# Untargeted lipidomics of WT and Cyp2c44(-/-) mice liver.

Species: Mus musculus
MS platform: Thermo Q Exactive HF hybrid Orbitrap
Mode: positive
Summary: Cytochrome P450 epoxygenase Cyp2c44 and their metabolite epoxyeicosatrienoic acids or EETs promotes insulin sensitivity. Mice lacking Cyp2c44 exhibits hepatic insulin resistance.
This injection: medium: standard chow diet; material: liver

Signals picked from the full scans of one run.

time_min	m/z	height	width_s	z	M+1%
1.25	243.183	3.4e6	6	2	27
1.25	485.358	1.4e6	6	-	-
1.27	292.202	1.8e6	10	1	14
1.28	204.171	7.2e6	13	1	10
1.28	200.175	2.2e6	13	1	13
1.30	225.207	1.9e6	13	-	-
1.30	241.202	1.1e6	9	-	-
1.32	770.852	9.8e6	7	1	11
1.32	446.887	9.6e6	8	1	6
1.32	514.874	7.0e6	8	1	5
1.32	838.840	6.5e6	7	1	15
1.32	582.862	5.4e6	8	1	7
1.32	906.827	4.5e6	7	1	16
1.32	420.884	4.4e6	8	1	6
1.32	650.851	4.2e6	8	1	11
1.32	352.897	4.0e6	8	-	-
1.32	488.872	3.3e6	8	1	10
1.32	718.838	3.3e6	7	1	14
1.32	974.814	3.0e6	7	1	17
1.32	556.860	2.9e6	8	-	-
1.32	786.826	2.7e6	7	1	14
1.32	624.848	2.3e6	8	-	-
1.32	854.814	2.2e6	7	1	18
1.32	1042.801	2.2e6	7	1	19
1.32	218.920	2.1e6	8	-	-
1.32	692.835	2.0e6	7	-	-
1.32	922.801	1.6e6	7	-	-
1.32	760.823	1.6e6	7	-	-
1.32	1110.787	1.6e6	6	-	-
1.32	828.811	1.3e6	7	-	-
1.32	736.858	1.2e6	5	-	-
1.32	990.788	1.2e6	7	-	-
1.32	1178.774	1.1e6	6	-	-
1.32	1058.775	1.0e6	6	-	-
1.32	558.857	1.0e6	7	-	-
1.32	668.871	1.0e6	7	-	-
1.32	896.798	9.9e5	7	-	-
1.32	285.228	9.9e5	7	-	-
1.34	310.913	7.0e6	8	1	5
1.34	216.923	6.1e6	8	-	-
